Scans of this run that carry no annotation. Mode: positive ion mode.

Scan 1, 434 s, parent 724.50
m/z  int
539.319  29
557.325  31
624.365  34
638.351  49
642.382  65
654.326  45
683.409  39
701.292  80
705.394  49
706.391  36
707.401  33
708.344  36
709.423  100
710.435  58
711.355  34
711.420  29
712.373  51
715.295  54
715.433  56
719.306  35
721.367  80
722.364  32

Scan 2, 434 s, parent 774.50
m/z  int
725.424  10
727.444  17
728.458  10
729.456  10
743.434  10
749.424  7
750.418  35
751.420  34
752.419  9
753.418  15
754.395  12
755.396  11
758.221  12
759.239  14
761.290  7
764.441  9
765.410  100
766.412  46
767.433  88
768.432  55
769.435  20
770.411  11

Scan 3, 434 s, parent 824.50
m/z  int
551.498  97
725.415  65
749.420  70
767.407  89
800.415  54
803.381  63
804.356  54
806.495  64
807.394  73
807.471  86
808.460  54
808.508  63
810.423  59
811.356  63
812.372  100
813.297  72
815.399  91
816.665  82
817.481  64
822.398  55
822.450  50

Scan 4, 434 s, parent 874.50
m/z  int
577.517  20
836.499  20
838.509  31
851.121  19
851.449  54
851.775  36
852.468  58
852.744  17
853.477  25
853.511  29
854.520  17
858.416  18
860.326  19
860.485  100
861.485  72
862.464  23
863.491  18
864.490  17
865.099  18
866.464  44
868.443  22
871.459  22

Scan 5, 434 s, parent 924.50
m/z  int
605.542  18
900.536  27
901.430  16
901.529  22
902.444  27
903.557  17
904.821  33
905.492  100
906.475  67
908.274  19
908.487  73
909.479  36
910.454  58
911.507  17
912.499  35
914.454  25
915.429  14
918.427  30
918.784  22
919.477  29
920.451  19
922.381  33

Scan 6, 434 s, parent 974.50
m/z  int
786.381  25
951.432  28
952.466  35
953.407  31
955.478  44
956.455  37
957.200  23
959.530  42
960.478  58
961.510  51
962.156  32
962.236  25
963.553  35
965.385  28
966.169  44
969.227  28
970.146  30
970.498  37
970.823  23
971.156  29
971.565  27
972.591  100

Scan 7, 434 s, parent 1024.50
m/z  int
1001.720  48
1001.910  35
1002.525  82
1002.686  50
1003.548  56
1005.570  34
1007.496  64
1009.509  34
1009.924  52
1010.329  100
1010.529  39
1011.510  34
1014.511  30
1017.572  52
1017.703  41
1018.140  41
1018.333  61
1019.514  30
1020.552  30
1021.522  100
1022.311  48
1022.668  43

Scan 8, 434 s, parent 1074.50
m/z  int
112.897  29
114.894  29
1050.265  50
1052.449  33
1052.641  58
1054.573  38
1055.667  33
1055.744  38
1056.338  100
1058.371  80
1058.785  67
1060.498  67
1061.254  42
1061.713  38
1064.892  33
1065.579  25
1066.435  46
1066.526  25
1066.639  25
1069.556  25
1070.092  50
1072.565  34

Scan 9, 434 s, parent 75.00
m/z  int
51.022  13
53.002  13
53.039  9
55.052  12
56.050  4
58.868  3
59.050  100
60.043  5
60.057  6
61.036  19
61.062  6
65.040  6
69.045  24
72.045  7
73.059  18

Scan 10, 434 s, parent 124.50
m/z  int
58.066  51
59.049  33
59.072  17
61.029  8
65.039  17
70.067  9
71.053  8
72.081  14
73.065  26
77.039  10
79.055  12
87.047  8
91.054  8
93.067  9
103.055  8
106.064  9
109.079  10
114.092  11
118.086  100
119.086  11
120.083  8
121.031  13

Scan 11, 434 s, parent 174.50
m/z  int
77.037  18
103.048  30
105.068  26
106.066  20
107.048  26
117.060  22
118.080  21
120.080  25
131.084  18
133.063  25
135.044  33
135.104  28
146.059  18
149.021  100
156.086  21
159.075  18
162.112  56
163.038  17
163.115  18
165.056  21
166.085  20
170.089  17

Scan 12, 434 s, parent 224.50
m/z  int
77.037  21
85.028  92
93.067  19
115.054  24
118.065  34
129.067  27
130.050  43
133.099  22
146.060  49
149.023  93
159.064  22
165.055  36
177.055  21
187.096  48
188.071  52
203.059  25
205.155  100
206.158  33
217.106  30
219.174  19
220.178  21
222.112  18

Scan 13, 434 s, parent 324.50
m/z  int
89.059  65
133.087  94
157.092  17
177.111  42
180.100  16
197.129  16
197.926  21
221.136  23
225.119  17
247.184  17
283.186  31
301.138  20
303.143  22
305.157  26
307.157  21
311.166  16
315.139  16
317.112  38
317.214  19
318.194  100
319.197  23
321.128  38

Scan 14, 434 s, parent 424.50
m/z  int
87.043  4
89.058  5
133.085  5
401.252  4
409.180  100
410.186  31
411.216  39
412.220  13
419.255  3

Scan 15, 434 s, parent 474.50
m/z  int
190.122  11
341.017  17
360.229  10
429.083  13
445.119  24
445.271  43
446.278  15
450.184  9
451.182  33
453.240  14
455.248  15
456.274  16
457.225  14
458.223  10
459.243  11
462.277  9
463.152  17
463.290  100
464.291  35
469.202  33
471.258  9
472.272  17

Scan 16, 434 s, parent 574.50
m/z  int
133.085  14
485.277  13
487.291  16
517.296  11
551.222  11
551.501  12
553.240  38
554.341  15
555.241  100
556.244  27
557.261  48
559.297  20
560.313  25
561.314  70
562.322  21
564.326  23
565.328  12
566.320  9
569.237  85
570.286  22
571.235  39
572.342  50

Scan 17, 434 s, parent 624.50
m/z  int
281.052  6
355.073  17
356.074  6
531.317  10
553.309  5
586.352  6
598.358  8
601.263  11
606.326  6
610.184  29
610.315  13
611.183  18
612.183  13
612.336  12
613.241  16
613.303  7
614.249  6
614.355  10
615.250  7
616.369  100
617.373  45
618.377  12

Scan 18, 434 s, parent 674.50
m/z  int
429.089  8
616.368  29
629.337  6
639.374  8
652.342  17
653.310  6
653.849  6
654.332  100
655.331  46
656.361  89
657.255  9
657.358  29
658.369  11
659.287  15
660.299  10
662.319  7
667.375  6
668.345  28
670.346  56
671.255  8
671.347  24
672.335  78

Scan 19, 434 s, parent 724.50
m/z  int
513.299  42
624.378  39
638.359  41
639.338  43
642.387  72
684.425  44
701.280  40
702.361  49
703.299  60
705.284  39
705.400  65
708.309  43
709.438  88
710.426  82
711.309  37
711.364  36
712.387  43
715.439  34
718.430  42
719.341  67
721.369  100
722.287  48

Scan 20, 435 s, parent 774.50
m/z  int
725.424  10
727.448  21
728.450  14
743.438  13
750.424  24
751.434  25
752.416  6
753.417  12
754.417  13
755.384  8
756.372  7
757.463  7
758.213  6
759.234  9
761.232  6
764.432  8
765.404  96
766.416  53
767.432  100
768.434  48
769.421  20
770.419  10

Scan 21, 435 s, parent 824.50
m/z  int
726.469  42
750.437  67
753.455  48
765.373  59
792.348  60
801.364  83
802.351  77
802.862  44
803.322  42
803.394  66
806.403  55
806.484  55
807.359  42
808.375  61
809.471  67
810.373  100
811.423  80
812.427  50
817.357  67
820.370  61
821.434  70
822.451  56

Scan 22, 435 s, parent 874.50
m/z  int
838.489  22
850.783  21
851.448  36
851.780  23
852.429  22
852.490  31
852.774  27
855.422  26
858.395  27
859.301  23
860.494  100
861.494  51
862.305  19
862.477  22
864.384  20
864.473  46
864.774  24
866.470  28
870.471  29
870.766  27
871.458  18
872.411  30

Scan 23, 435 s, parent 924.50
m/z  int
112.897  23
606.487  14
866.294  38
904.537  26
905.488  87
906.478  100
907.350  13
907.392  33
907.533  30
908.440  13
909.453  13
910.445  22
911.470  52
911.703  13
913.503  13
917.370  22
918.436  13
920.487  33
920.547  13
921.528  30
921.966  13
922.043  13

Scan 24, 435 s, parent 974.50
m/z  int
951.416  22
952.522  28
953.463  28
954.376  52
957.948  17
958.481  17
960.572  17
960.984  24
961.525  54
962.187  24
962.523  40
965.248  45
965.540  61
966.451  35
966.509  31
967.380  31
968.177  26
970.847  19
971.527  35
972.581  100

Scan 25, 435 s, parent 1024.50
m/z  int
1001.599  55
1001.719  61
1001.932  67
1002.310  91
1002.575  67
1003.565  100
1004.525  55
1005.555  76
1006.552  67
1009.736  67
1009.919  49
1010.128  61
1010.497  55
1011.571  64
1012.553  64
1012.824  55
1013.601  49
1015.113  49
1015.538  55
1017.314  46
1018.529  55
1022.198  49

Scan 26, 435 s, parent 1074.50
m/z  int
112.894  37
1052.980  31
1053.081  31
1053.558  38
1053.627  100
1054.369  46
1055.209  39
1055.612  70
1056.411  31
1056.615  39
1057.563  62
1057.986  39
1061.599  46
1062.598  31
1062.681  39
1063.869  39
1064.376  39
1065.625  85
1067.511  31
1071.927  70
1072.593  31
1072.648  85

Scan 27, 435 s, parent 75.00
m/z  int
53.003  17
55.052  4
56.049  5
59.051  100
60.046  8
60.082  4
61.041  18
67.042  6
69.044  21
70.064  4

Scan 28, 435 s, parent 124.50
m/z  int
58.065  28
59.048  28
59.070  15
60.043  10
61.035  6
65.038  10
67.054  8
72.080  25
73.063  18
77.039  16
79.054  8
81.069  7
89.057  10
91.052  10
103.053  7
108.078  9
109.008  9
118.085  100
120.091  7
121.026  15
122.058  9
122.097  7

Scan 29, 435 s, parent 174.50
m/z  int
55.056  20
84.960  21
91.057  25
93.067  21
105.071  33
120.081  19
121.030  28
123.078  24
128.060  20
133.064  31
135.044  64
135.106  23
141.961  19
146.058  20
147.052  22
149.023  100
155.154  22
161.098  33
162.114  63
163.043  49
171.094  20
171.148  21

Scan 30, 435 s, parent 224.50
m/z  int
69.069  14
85.029  100
91.054  13
93.069  14
111.118  13
118.065  21
129.069  17
130.051  30
144.092  22
145.102  13
146.060  20
149.024  48
159.066  18
165.054  32
177.126  15
187.099  41
188.071  48
205.160  77
206.164  19
214.090  15
217.113  14
220.185  26

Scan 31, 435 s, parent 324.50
m/z  int
89.058  50
133.085  83
157.085  17
177.111  43
197.133  18
221.141  23
229.128  23
239.150  19
283.175  36
297.151  21
297.190  25
301.144  28
303.123  20
305.126  24
305.160  20
306.111  18
307.251  26
315.132  18
318.194  100
319.186  46
321.132  42
322.213  24

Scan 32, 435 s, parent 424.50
m/z  int
133.084  3
409.181  100
410.188  43
411.211  41
412.219  11
413.227  3
419.265  3

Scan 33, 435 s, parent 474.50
m/z  int
133.087  10
190.126  11
221.088  11
341.022  23
429.093  18
445.122  27
445.273  46
446.120  10
446.285  12
451.183  29
453.243  16
455.255  14
456.275  12
457.241  12
459.257  9
462.275  12
463.166  13
463.297  100
464.296  39
467.238  15
469.203  33
472.285  13

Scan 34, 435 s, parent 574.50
m/z  int
133.086  17
485.269  14
487.298  13
553.243  45
554.226  17
554.333  19
555.241  90
556.241  38
556.331  16
557.239  17
557.283  39
559.298  25
561.312  100
562.315  33
563.277  15
564.314  33
565.329  13
566.315  13
567.214  15
569.229  65
571.233  29
572.340  68

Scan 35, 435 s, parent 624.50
m/z  int
355.071  16
356.072  5
531.317  10
532.322  6
598.356  9
601.272  13
606.295  5
607.334  6
608.322  8
610.185  22
610.310  18
611.192  18
612.192  11
612.350  11
613.243  25
613.363  5
614.364  10
615.273  10
615.352  6
616.374  100
617.381  35
618.385  12

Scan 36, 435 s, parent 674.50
m/z  int
429.087  7
616.368  21
650.317  6
652.311  12
652.367  7
653.369  7
654.330  100
655.326  38
656.362  59
657.277  6
657.353  29
658.330  8
659.278  10
659.329  7
661.302  6
665.260  6
668.360  17
670.313  7
670.375  31
671.286  6
671.353  26
672.336  55

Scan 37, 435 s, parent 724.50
m/z  int
638.367  45
639.357  37
642.396  70
643.380  28
654.330  28
664.367  28
683.421  27
703.279  33
703.336  26
704.286  27
705.370  25
705.415  29
709.290  30
709.430  100
710.318  30
710.377  31
710.459  33
715.447  27
717.304  44
718.304  26
720.291  25
721.387  64

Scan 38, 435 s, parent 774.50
m/z  int
665.370  4
727.440  10
728.444  6
745.422  5
750.421  25
751.428  22
752.419  8
753.415  22
754.398  11
755.433  8
756.394  4
758.229  6
759.251  5
764.442  6
765.409  100
766.407  44
767.433  97
768.428  50
769.419  25
770.440  8
771.396  6
772.412  5

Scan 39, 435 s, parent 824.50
m/z  int
632.448  34
794.450  29
794.493  34
801.295  100
804.322  41
805.429  91
806.362  39
807.284  35
807.469  47
808.310  27
808.743  39
810.452  35
811.348  35
812.451  85
813.453  43
814.477  47
816.392  31
817.429  27
819.321  27
820.492  43
820.694  86
821.509  29

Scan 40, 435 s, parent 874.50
m/z  int
577.521  30
804.372  22
836.492  28
850.774  25
851.095  28
851.458  38
851.780  47
852.493  25
853.842  19
856.434  26
858.443  35
860.478  100
861.500  62
862.487  38
863.474  21
864.390  20
864.773  21
865.132  42
865.714  51
866.447  24
868.733  19
869.444  20

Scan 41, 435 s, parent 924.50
m/z  int
900.507  20
901.424  24
901.541  20
903.548  25
904.417  20
904.841  20
905.490  100
906.486  60
907.385  27
907.487  36
908.460  31
908.521  35
910.404  20
910.494  24
910.787  35
911.483  39
915.464  23
917.507  21
918.394  37
919.451  32
920.494  21
921.520  38

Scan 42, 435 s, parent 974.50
m/z  int
112.897  37
953.164  47
953.580  61
955.726  35
956.455  73
957.442  44
958.402  41
959.568  73
960.504  81
961.483  84
961.560  70
962.210  35
963.517  58
965.580  35
966.159  38
967.497  47
968.292  41
970.190  73
970.372  47
972.035  35
972.546  35
972.602  100

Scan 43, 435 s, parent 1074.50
m/z  int
112.896  47
114.895  33
644.541  33
1053.078  43
1053.632  57
1055.499  43
1057.284  57
1058.552  57
1060.520  57
1061.697  71
1063.530  57
1063.612  28
1065.308  28
1066.041  43
1066.498  29
1066.659  43
1068.371  29
1068.812  43
1069.821  71
1070.292  57
1070.606  100
1071.674  43

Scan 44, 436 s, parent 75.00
m/z  int
53.001  10
53.039  5
55.052  4
56.047  4
57.054  5
58.066  4
59.049  100
60.047  10
60.079  5
61.031  16
69.043  42
70.064  10
71.069  10
72.043  6
72.080  18

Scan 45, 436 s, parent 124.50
m/z  int
55.052  7
58.064  73
59.048  25
59.071  14
65.037  16
67.053  5
70.065  4
72.079  8
73.063  10
77.037  12
79.054  5
84.043  8
91.052  11
93.066  7
101.058  6
103.051  7
105.034  6
109.009  5
110.010  6
115.050  6
118.085  100
121.029  15

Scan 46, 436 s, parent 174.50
m/z  int
73.066  27
89.061  20
91.056  25
93.069  19
103.040  22
107.052  18
115.058  25
117.067  28
121.096  18
133.065  27
135.044  53
135.101  45
149.024  100
150.027  19
151.110  18
155.104  28
159.072  20
161.094  22
162.112  79
163.041  45
170.099  18
171.147  19

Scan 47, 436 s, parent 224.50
m/z  int
60.081  12
69.070  14
85.029  100
85.062  10
91.055  12
111.117  13
129.069  15
130.052  20
144.102  12
146.061  12
149.024  44
155.073  11
159.068  20
165.056  26
187.098  65
188.073  24
188.104  13
203.144  11
205.159  52
206.162  12
217.111  19
220.185  19

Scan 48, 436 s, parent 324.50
m/z  int
89.059  51
131.074  24
133.084  77
157.082  20
177.112  44
199.167  20
219.129  20
283.173  32
285.124  23
297.190  25
301.142  26
305.151  37
309.194  25
311.169  28
315.114  23
316.206  33
317.115  28
317.211  55
318.188  100
319.187  37
321.127  32
322.213  38

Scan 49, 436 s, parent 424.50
m/z  int
133.086  3
385.208  3
402.234  3
409.183  100
410.189  43
411.210  39
412.210  14

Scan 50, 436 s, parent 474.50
m/z  int
190.123  14
275.176  11
341.020  34
429.090  19
431.091  12
445.117  32
445.274  44
446.122  22
446.277  13
451.180  27
453.236  19
455.254  18
458.244  11
459.253  13
462.271  15
463.163  15
463.295  100
464.298  32
467.235  17
469.202  28
470.211  11
472.278  15

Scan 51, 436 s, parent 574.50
m/z  int
485.266  17
487.270  17
550.308  17
551.348  20
552.353  18
553.240  47
554.331  18
555.238  99
556.240  32
556.327  20
557.262  57
558.270  18
559.290  35
561.305  100
562.304  47
564.323  24
569.219  59
569.278  37
570.243  19
570.312  18
571.226  42
572.341  60

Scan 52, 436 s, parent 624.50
m/z  int
355.070  22
357.069  5
531.321  11
586.355  6
598.362  14
599.357  7
601.279  10
606.329  11
608.328  10
610.183  30
610.305  16
611.192  13
612.190  16
612.326  24
613.246  19
614.253  6
614.352  20
615.257  11
616.371  100
617.373  60
618.378  12
622.349  8

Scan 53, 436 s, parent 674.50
m/z  int
429.096  7
616.371  22
652.347  20
653.337  9
654.336  100
655.336  38
656.357  68
656.598  8
657.281  10
657.370  26
658.274  7
658.339  8
659.301  21
660.279  8
661.287  8
665.393  7
667.382  8
668.354  29
669.359  11
670.361  54
671.356  21
672.341  59

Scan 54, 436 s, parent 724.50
m/z  int
557.342  34
624.378  38
625.398  51
638.344  71
642.389  92
643.395  45
683.409  76
697.430  39
698.443  44
703.291  29
705.306  39
705.411  34
707.411  32
709.429  100
710.434  54
712.344  31
714.381  30
715.446  46
717.316  30
719.319  57
721.395  60
722.380  35

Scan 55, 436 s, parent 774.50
m/z  int
680.360  7
726.428  7
727.438  16
729.492  11
742.410  7
743.448  15
744.428  6
749.459  7
750.429  20
751.443  17
752.417  21
753.411  18
754.435  10
759.437  8
764.443  10
765.407  100
766.416  50
767.422  98
768.436  36
769.404  11
769.471  10
770.395  7

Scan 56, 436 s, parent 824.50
m/z  int
552.537  55
749.429  45
750.426  64
780.433  49
792.457  49
802.370  41
803.323  77
804.434  80
806.425  77
807.429  42
807.932  55
809.430  61
810.499  44
812.388  33
818.333  53
818.422  33
820.371  67
820.485  48
821.160  42
821.381  39
821.495  53
822.466  100

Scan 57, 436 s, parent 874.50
m/z  int
628.519  23
818.476  15
820.375  17
836.491  23
838.499  56
850.452  22
852.471  26
852.524  23
853.508  30
854.503  25
856.520  23
858.428  17
860.496  100
861.495  62
862.497  54
863.515  26
864.495  46
865.463  27
866.454  46
868.540  20
869.753  18
872.422  21

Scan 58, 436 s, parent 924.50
m/z  int
901.374  22
901.456  25
903.517  29
904.465  32
904.898  22
905.500  59
906.277  24
906.509  100
908.500  33
909.441  21
910.474  48
913.492  24
913.739  48
914.197  42
916.374  19
917.472  26
918.218  22
918.441  22
919.535  19
920.483  22
921.456  26
922.453  29

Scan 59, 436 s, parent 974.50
m/z  int
642.463  43
951.007  40
952.467  66
957.162  60
957.428  40
959.475  100
960.506  43
961.487  40
961.896  60
962.211  40
962.377  66
962.523  97
963.551  50
964.466  53
966.175  60
970.227  47
970.494  84
970.579  77
971.630  53
972.434  37
972.568  94
974.491  77

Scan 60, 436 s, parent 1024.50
m/z  int
1001.532  48
1001.716  89
1001.929  56
1002.330  43
1002.549  43
1003.488  48
1003.551  54
1004.560  86
1006.497  78
1009.492  70
1009.738  59
1009.938  94
1010.132  62
1010.309  89
1011.509  43
1013.212  40
1013.621  75
1014.345  54
1018.325  94
1018.534  100
1019.470  48
1021.473  48

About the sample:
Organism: Homo sapiens
Instrument: TripleTOF 5600+
Clinical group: NASH with hepatocellular carcinoma
Material: serum
Method: SWATH positive mode
Study: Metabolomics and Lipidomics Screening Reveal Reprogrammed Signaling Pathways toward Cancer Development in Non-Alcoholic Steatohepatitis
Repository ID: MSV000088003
